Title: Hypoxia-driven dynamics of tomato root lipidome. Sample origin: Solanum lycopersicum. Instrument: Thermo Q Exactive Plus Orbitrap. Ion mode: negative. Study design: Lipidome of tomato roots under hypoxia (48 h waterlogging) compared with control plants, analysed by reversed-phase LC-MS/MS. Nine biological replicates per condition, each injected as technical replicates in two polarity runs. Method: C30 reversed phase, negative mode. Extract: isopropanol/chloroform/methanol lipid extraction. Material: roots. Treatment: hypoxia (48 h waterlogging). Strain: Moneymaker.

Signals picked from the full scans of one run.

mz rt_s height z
131.9143 1200 1.5e5 -
679.5670 1200 1.4e5 1
113.0230 1201 2.2e5 -
158.9676 1201 5.9e4 -
113.9248 1201 3.4e5 -
697.6180 1201 1.2e5 1
158.9897 1201 1.0e5 -
904.7005 1201 5.5e4 -
133.9222 1202 2.8e5 -
136.8903 1202 1.1e5 -
812.6077 1203 1.2e5 1
333.8558 1203 6.3e4 -
146.9264 1204 7.5e4 -
112.9801 1205 2.0e5 -
259.9005 1205 8.4e4 -
112.9459 1205 1.7e5 -
258.9006 1208 3.5e5 -
112.9449 1208 1.8e5 -
113.0222 1208 1.5e5 -
336.8555 1208 7.5e4 -
113.9248 1208 3.7e5 -
134.8933 1208 3.4e5 -
133.9223 1208 3.1e5 1
822.6335 1208 1.4e5 1
200.8581 1208 1.2e5 -
158.9808 1208 6.3e4 -
101.9226 1208 5.9e4 -
134.9205 1209 8.3e4 -
127.0387 1209 5.8e4 -
113.0230 1210 2.2e5 -
974.7217 1210 6.5e4 1
671.4877 1210 1.1e5 1
158.9896 1210 9.5e4 -
821.6300 1211 2.6e5 -
984.6445 1211 9.5e4 1
938.6549 1211 9.2e4 1
171.0653 1211 7.8e4 -
158.9817 1211 5.5e4 -
127.0386 1214 5.6e4 -
112.9803 1215 1.4e5 -
752.6019 1216 8.3e4 -
146.9222 1216 1.0e5 -
113.0233 1217 1.5e5 -
684.6146 1218 2.4e5 1
146.9222 1218 9.8e4 -
145.9224 1218 2.5e5 -
112.9459 1218 1.3e5 -
112.9803 1220 1.2e5 -
127.0386 1222 6.1e4 -
117.9349 1224 4.7e5 -
112.9801 1225 1.8e5 -
113.0217 1225 8.9e4 -
134.8937 1226 2.5e5 -
112.9449 1227 1.9e5 -
184.8889 1227 5.6e4 -
810.5920 1227 4.9e5 1
136.8903 1227 1.0e5 -
131.0700 1227 7.9e4 -
127.0387 1227 6.0e4 -
113.0229 1227 2.2e5 -
118.9351 1227 7.4e4 -
156.8937 1227 6.5e4 -
146.9264 1228 7.6e4 -
102.9304 1228 6.1e4 -
113.9248 1228 3.6e5 -
118.9228 1228 3.0e5 -
145.9300 1228 1.4e5 -
259.9005 1228 8.6e4 -
197.9623 1228 8.3e4 -
294.9501 1228 6.5e4 -
547.3614 1228 6.1e4 -
145.9255 1229 7.3e4 -
900.6696 1229 6.8e4 1
200.8581 1229 1.3e5 -
127.0386 1229 6.1e4 -
303.8983 1229 5.5e4 -
117.9237 1230 6.5e4 -
187.8879 1231 5.8e4 -
258.9006 1232 3.5e5 -
222.8776 1232 3.0e5 -
224.8797 1232 1.2e5 -
210.9157 1232 1.0e5 -
902.6944 1232 8.8e4 1
159.8928 1232 6.9e4 -
188.8870 1232 6.4e4 -
334.8545 1232 6.3e4 -
158.9812 1232 5.8e4 -
149.9357 1233 3.3e5 -
142.9277 1233 3.3e5 -
117.9176 1233 2.4e5 -
213.9100 1233 1.9e5 -
248.9601 1233 1.7e5 -
103.0386 1233 1.4e5 -
130.9276 1233 1.4e5 -
118.9254 1233 1.3e5 -
221.8782 1233 1.2e5 -
336.8554 1233 8.2e4 -
160.8915 1233 7.4e4 -
342.8549 1233 5.8e4 -
113.9248 1234 3.3e5 -
101.9322 1234 2.3e5 -
160.9172 1234 2.1e5 -
220.8769 1234 2.1e5 -
112.9458 1234 1.9e5 -
216.8790 1234 1.9e5 -
146.9205 1234 1.4e5 -
190.8874 1234 8.8e4 -
162.8923 1234 8.5e4 -
219.8780 1234 1.9e5 -
218.8773 1235 1.1e5 -
912.6696 1236 2.3e5 1
113.0238 1236 1.6e5 -
101.9226 1237 5.6e4 -
112.9801 1237 1.9e5 -
884.6381 1237 8.4e4 1
134.8937 1240 2.5e5 -
113.0229 1240 1.9e5 -
841.6053 1241 2.5e5 -
127.0387 1241 6.3e4 -
840.6024 1243 4.4e5 -
842.6067 1243 9.5e4 1
165.0398 1243 6.5e4 -
112.9449 1244 1.7e5 -
680.6175 1244 8.9e4 -
743.6158 1244 6.5e4 1
239.0593 1245 9.5e4 -
145.0494 1247 2.2e5 -
113.0229 1247 2.1e5 -
149.9357 1247 3.3e5 -
902.6764 1247 8.8e4 -
112.9800 1248 1.7e5 -
112.9459 1248 1.6e5 -
158.9896 1249 1.1e5 -
900.6699 1250 4.8e5 -
112.9802 1250 1.7e5 -
113.0232 1251 1.8e5 -
901.6734 1251 2.8e5 -
884.6859 1251 1.1e5 -
854.6281 1252 6.7e4 -
127.0387 1253 5.9e4 -
113.0233 1254 1.5e5 -
885.6872 1254 6.2e4 -
112.9800 1257 1.4e5 -
112.9458 1258 1.2e5 -
146.9223 1258 1.1e5 -
113.0234 1258 1.5e5 -
843.6356 1259 9.6e4 1
113.0227 1259 1.6e5 -
112.9803 1260 1.2e5 -
112.9449 1261 1.3e5 -
855.6351 1261 2.0e5 1
113.0221 1261 1.2e5 -
113.0230 1262 1.8e5 -
812.6171 1263 2.6e5 1
112.9461 1264 1.5e5 -
112.9806 1264 1.2e5 -
698.6304 1264 9.2e4 1
112.9450 1267 1.7e5 -
113.0221 1268 1.4e5 -
112.9968 1268 5.5e4 -
112.9799 1269 1.9e5 -
136.8903 1270 8.1e4 -
710.6306 1270 1.2e5 1
188.8870 1270 5.7e4 -
113.0233 1272 2.0e5 -
778.6177 1272 1.0e5 1
112.9447 1272 1.8e5 -
685.5029 1272 6.3e4 -
149.9357 1273 3.6e5 -
134.8933 1273 2.4e5 -
200.8581 1273 1.1e5 -
221.8782 1273 1.1e5 -
218.8773 1273 9.2e4 -
336.8554 1273 8.2e4 -
258.9006 1273 2.9e5 -
222.8776 1273 2.5e5 -
248.9601 1273 2.1e5 1
118.9228 1273 1.9e5 -
112.9804 1273 1.7e5 -
219.8780 1273 1.7e5 -
158.9897 1273 1.1e5 -
294.9502 1273 8.4e4 -
162.8923 1273 8.1e4 1
635.5407 1273 7.4e4 1
145.9255 1273 6.4e4 -
259.9005 1273 6.1e4 -
156.8937 1273 5.6e4 -
220.8769 1274 1.7e5 -
216.8790 1274 1.5e5 -
271.0159 1274 1.2e5 -
224.8797 1274 1.0e5 -
197.9624 1274 8.8e4 -
854.6183 1274 8.2e4 1
112.9457 1275 1.8e5 -
112.9801 1275 1.7e5 -
190.8875 1275 8.1e4 -
808.6284 1276 9.0e4 1
889.6730 1276 8.4e4 1
127.0387 1276 5.9e4 -
180.9722 1277 6.7e4 -
